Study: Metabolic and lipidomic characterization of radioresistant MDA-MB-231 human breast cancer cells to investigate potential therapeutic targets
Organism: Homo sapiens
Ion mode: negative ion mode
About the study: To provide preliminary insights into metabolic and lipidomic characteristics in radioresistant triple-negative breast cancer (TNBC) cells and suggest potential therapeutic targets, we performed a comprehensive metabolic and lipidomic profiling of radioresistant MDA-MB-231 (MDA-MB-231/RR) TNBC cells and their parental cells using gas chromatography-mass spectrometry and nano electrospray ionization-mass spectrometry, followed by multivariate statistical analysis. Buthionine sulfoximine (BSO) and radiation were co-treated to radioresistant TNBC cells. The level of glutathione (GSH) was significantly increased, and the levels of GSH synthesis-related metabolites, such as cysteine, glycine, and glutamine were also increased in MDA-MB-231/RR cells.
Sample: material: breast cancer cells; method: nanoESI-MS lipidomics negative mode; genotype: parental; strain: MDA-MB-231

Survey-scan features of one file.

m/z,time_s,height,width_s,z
773.8,10,2.2e3,5,-
1065.4,10,2.1e3,5,-
607.0,10,4.4e3,5,-
577.7,10,3.9e3,3,-
552.1,10,3.3e3,7,-
639.9,10,3.0e3,5,-
611.3,11,5.4e3,1,-
863.6,11,5.3e3,2,-
580.5,11,3.4e3,12,-
575.8,11,2.8e3,6,-
567.7,11,2.7e3,2,-
587.6,11,3.9e3,4,-
790.4,11,4.1e3,6,-
834.2,11,2.6e3,4,-
1038.5,11,2.6e3,3,-
622.6,11,2.2e3,7,-
596.2,11,5.1e3,7,-
785.2,11,4.9e3,2,-
567.0,11,4.1e3,5,-
609.6,11,3.6e3,1,-
818.7,11,3.4e3,1,-
777.5,11,2.4e3,2,-
804.4,11,2.3e3,4,-
602.0,11,2.2e3,4,-
595.2,11,5.5e3,6,-
613.0,11,4.2e3,7,-
578.9,11,3.0e3,3,-
616.9,11,2.9e3,6,-
1012.7,11,2.4e3,12,-
886.8,11,4.7e3,5,-
606.8,11,4.0e3,1,-
580.6,11,3.4e3,3,1
792.6,11,3.1e3,2,-
805.8,11,2.7e3,4,-
1041.7,11,2.7e3,2,-
597.7,11,2.3e3,2,-
568.2,11,5.7e3,18,-
538.3,11,5.5e3,7,-
807.1,11,5.4e3,2,-
589.0,11,4.3e3,14,-
818.4,11,4.0e3,5,-
888.6,11,3.5e3,2,-
806.6,11,3.5e3,8,-
591.7,11,3.3e3,1,-
861.3,11,2.7e3,2,-
619.0,11,2.6e3,3,-
549.4,11,2.5e3,3,-
722.5,11,2.3e3,6,-
641.0,11,2.2e3,2,-
533.3,11,2.6e3,1,-
614.5,11,2.6e3,2,-
634.1,11,2.4e3,11,-
624.1,11,2.2e3,13,-
748.5,12,4.0e3,3,-
617.9,12,3.1e3,2,-
783.8,12,3.0e3,2,-
862.5,12,2.4e3,8,-
1012.3,12,2.2e3,2,-
552.2,12,3.3e3,4,-
613.1,12,3.2e3,3,-
556.7,12,4.2e3,2,-
550.4,12,3.6e3,3,-
632.0,12,2.3e3,7,-
716.6,12,2.2e3,12,-
758.2,12,5.1e3,9,-
610.7,12,4.4e3,1,-
761.9,12,3.0e3,1,-
804.9,12,2.3e3,10,-
816.3,12,2.2e3,7,-
549.0,12,2.1e3,3,-
567.9,12,4.6e3,2,1
534.1,12,4.0e3,4,-
510.6,12,3.3e3,2,-
510.0,12,3.3e3,3,-
648.2,12,2.1e3,8,-
583.1,12,6.1e3,3,-
610.1,12,5.7e3,21,-
538.8,12,5.3e3,4,-
616.3,12,4.4e3,1,-
836.6,12,3.5e3,2,1
776.5,12,3.5e3,4,-
834.6,12,3.2e3,6,-
831.5,12,3.1e3,9,1
540.3,12,3.0e3,2,-
749.6,12,2.8e3,5,-
533.8,12,2.7e3,2,-
631.0,12,2.1e3,1,-
747.6,13,6.2e3,8,-
511.5,13,4.6e3,2,-
582.4,13,3.9e3,1,-
719.6,13,2.9e3,8,-
626.2,13,2.8e3,2,1
557.7,13,2.7e3,3,-
1065.6,13,2.6e3,12,-
835.1,13,2.2e3,2,-
567.1,13,4.7e3,7,-
807.2,13,4.3e3,6,-
593.3,13,2.8e3,2,-
792.4,13,2.2e3,12,-
861.6,13,3.6e3,5,-
